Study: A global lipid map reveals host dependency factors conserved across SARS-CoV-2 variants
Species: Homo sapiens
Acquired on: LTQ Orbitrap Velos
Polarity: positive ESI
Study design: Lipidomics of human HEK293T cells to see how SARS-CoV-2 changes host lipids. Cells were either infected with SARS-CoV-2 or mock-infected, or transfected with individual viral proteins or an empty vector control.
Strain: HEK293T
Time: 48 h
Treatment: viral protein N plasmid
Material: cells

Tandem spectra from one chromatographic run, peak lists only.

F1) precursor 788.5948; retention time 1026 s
184.0792 18
211.0070 6
504.6844 4
577.6432 5
589.5026 3
601.5799 4
602.5920 6
603.6567 66
646.4600 3
647.5475 23
729.6839 6
730.6508 100
731.6224 3
752.8192 5
770.6182 7
771.5441 4

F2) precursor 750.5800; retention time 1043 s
184.0931 97
353.2942 4
359.3368 7
390.3940 6
392.4222 33
414.4357 4
422.9742 4
429.3017 9
437.2919 21
465.1941 6
466.7067 8
482.4521 4
496.4734 12
497.5913 13
498.5186 8
545.5980 7
556.9507 5
564.7436 4
565.6291 80
567.6363 4
568.4023 13
577.4811 11
599.7144 4
602.6440 5
603.5794 8
609.5912 100
622.5089 4
691.4698 23
692.6284 87
704.4535 5
706.1683 4
707.6124 21
716.6760 4
720.4158 24
732.5646 41
734.3310 10

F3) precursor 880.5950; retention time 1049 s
100.0209 5
100.1146 5
111.1118 5
116.0220 5
184.0743 41
200.2480 5
248.1173 4
248.8240 5
292.8555 5
292.8870 6
324.0320 10
465.4989 5
509.2091 8
568.4727 6
579.5323 5
659.1430 6
793.4796 100
848.7751 9
857.0512 5

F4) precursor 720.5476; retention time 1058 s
184.0742 100
185.0778 26
186.0788 11
720.5485 11

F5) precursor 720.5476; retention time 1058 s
184.0934 100
185.0988 26
186.0996 10

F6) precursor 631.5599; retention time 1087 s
131.0633 9
133.0816 9
135.1383 9
145.0714 14
146.1080 8
147.1735 10
159.0900 15
161.0887 16
162.1255 9
163.1458 23
164.1189 11
173.1558 9
175.2258 13
177.1620 13
187.1576 9
189.2121 17
201.1668 13
202.1850 9
203.2399 11
267.2584 19
268.2880 16
271.2595 16
272.2463 19
289.2680 30
290.2730 29
327.3275 9
328.3967 14
340.3552 9
341.3669 21
342.3268 33
345.3310 68
346.3096 100
347.3965 19
538.5618 9
556.5812 29
574.6089 10

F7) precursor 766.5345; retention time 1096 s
95.0861 4
146.9827 70
184.0744 100
339.2916 5
340.2947 7
341.2968 4
561.4907 27
583.4733 48
625.5138 15
707.4658 12

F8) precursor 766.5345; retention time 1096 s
184.0564 9
583.5256 19
623.5377 8
624.6014 17
625.5552 100
707.4722 91
749.5439 6

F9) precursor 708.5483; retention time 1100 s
184.0744 100
185.0779 26
186.0786 11

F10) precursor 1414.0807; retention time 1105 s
706.6176 71
707.6182 100
708.6039 51
720.6307 7
721.6334 12
722.6119 7
889.7045 4
890.6678 4
891.7037 4
1355.1165 4

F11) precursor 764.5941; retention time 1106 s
104.1076 27
184.0744 100
339.2921 10
623.5057 17
746.5518 6

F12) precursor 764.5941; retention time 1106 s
184.1765 10
579.7015 9
623.5671 100
706.6507 25
746.6173 17

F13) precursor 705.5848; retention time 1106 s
184.0745 100
185.0782 27
186.0791 13

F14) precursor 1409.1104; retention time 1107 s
703.5474 62
706.5300 81
717.6525 3
720.5260 9
888.6774 11
889.6323 100

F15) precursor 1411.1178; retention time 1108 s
703.6572 39
704.6507 53
705.7065 33
706.6723 46
707.6202 62
708.6697 45
720.7383 7
721.6833 6
722.7307 6
831.6830 5
889.6522 44
890.7249 100
891.7141 67
1352.0266 5

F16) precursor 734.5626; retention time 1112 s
184.0087 100
184.9979 28
186.0180 11

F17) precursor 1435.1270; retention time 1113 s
702.9698 5
703.6469 47
704.6170 48
732.0098 5
732.6526 69
733.6125 67
746.6119 8
747.5696 7
914.3501 5
915.6064 83
916.6311 100

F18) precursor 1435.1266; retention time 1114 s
685.6210 4
703.5707 58
732.6184 79
746.6119 10
914.3690 3
915.6389 100

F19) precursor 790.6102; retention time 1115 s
184.0515 27
262.3256 14
524.4710 4
591.6006 11
603.6752 3
604.6509 8
605.6174 50
610.6553 23
612.6269 3
628.6554 9
649.5506 100
732.6356 49
747.7134 4

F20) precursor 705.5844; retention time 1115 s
184.0742 100
185.0778 27
186.0787 12

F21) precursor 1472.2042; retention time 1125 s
731.7369 4
732.5854 60
733.5731 82
734.5971 39
738.5880 36
739.6996 68
740.6913 36
746.6304 5
747.6104 8
748.6423 6
753.6752 5
915.0135 6
915.7394 50
916.6747 100
917.6086 79
1105.9358 3

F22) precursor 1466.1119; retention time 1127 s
732.5958 66
733.6200 100
734.6017 54
746.5718 8
747.6310 19
748.6272 7
916.6970 7
917.7200 5
1407.2595 5

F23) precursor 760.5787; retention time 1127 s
184.0743 100
185.0778 22
186.0786 8
577.5660 19
701.5588 6

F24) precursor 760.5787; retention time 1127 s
184.0107 96
184.9967 22
186.0097 5
577.5615 3
700.5779 6
701.5740 100

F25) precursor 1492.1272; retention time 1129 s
731.7764 6
732.6323 65
733.6414 93
734.6273 44
746.5927 10
747.6197 12
748.5765 3
754.6687 3
758.5964 77
759.6344 100
760.6509 49
772.6121 10
773.7156 19
774.6814 6
915.6577 5
916.7273 9
941.8638 3
942.7542 6
1432.3235 9
1433.2679 12

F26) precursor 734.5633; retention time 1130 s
184.0898 100
185.1048 25
186.0898 10
482.4398 10

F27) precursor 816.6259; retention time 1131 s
631.6381 12
675.6518 11
757.6905 6
758.6625 100

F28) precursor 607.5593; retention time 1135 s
135.0494 12
136.1162 5
137.0993 10
149.1627 9
150.1123 4
151.1072 9
153.1094 5
163.1552 6
164.2156 4
165.1318 8
179.2178 4
247.2228 19
248.2675 15
249.2556 8
250.2595 7
265.2621 100
266.2790 92
267.2873 50
268.2934 28
269.3001 3
321.3018 9
322.3206 16
323.3252 4
324.3570 4
532.5713 17
533.6015 4
550.6068 6

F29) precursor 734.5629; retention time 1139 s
184.0571 100
185.0226 27
186.0246 13
482.3907 5

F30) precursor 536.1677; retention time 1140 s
91.0579 6
149.0458 38
167.0565 23
221.0856 7
223.0650 9
225.0443 5
239.0964 8
281.0527 31
299.0635 100
341.0198 4
344.9784 25
359.0305 16
415.0391 29

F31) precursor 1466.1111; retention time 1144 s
732.6002 60
733.6066 100
734.6156 57
746.6379 9
747.6532 14
748.6809 8
916.6705 6
917.6774 4
1407.2383 4

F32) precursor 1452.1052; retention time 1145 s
720.5559 100
732.5698 97
734.6176 15
746.5804 14
903.8400 3
915.8324 4
1393.1108 5

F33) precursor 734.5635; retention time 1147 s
184.0693 100
185.0868 29
186.0736 11

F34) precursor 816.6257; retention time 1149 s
95.0855 7
97.1013 4
109.1011 4
112.0220 4
121.1013 4
123.1167 4
135.1168 5
184.0737 14
265.2554 9
293.2858 12
324.0401 4
352.2866 6
367.3223 4
631.5682 100

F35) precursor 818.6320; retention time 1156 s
184.0403 6
631.6389 11
632.6530 17
633.6495 100
677.6978 6
759.6141 18
760.7410 25

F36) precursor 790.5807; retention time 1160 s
184.0513 82
550.3739 11
605.5951 100
649.5703 17

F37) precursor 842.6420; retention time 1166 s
655.7238 4
657.6491 50
659.6683 7
700.8203 4
701.6228 43
741.6273 5
760.6212 13
781.8997 5
782.8199 11
783.5956 60
784.6161 100

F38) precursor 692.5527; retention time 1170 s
184.0744 100
185.0780 25
186.0787 12
692.5564 4

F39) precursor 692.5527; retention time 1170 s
184.0550 100
185.0418 31
186.0494 13
451.3357 4
452.3661 4

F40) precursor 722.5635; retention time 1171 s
184.0744 100
185.0780 27
186.0788 11
722.5620 7
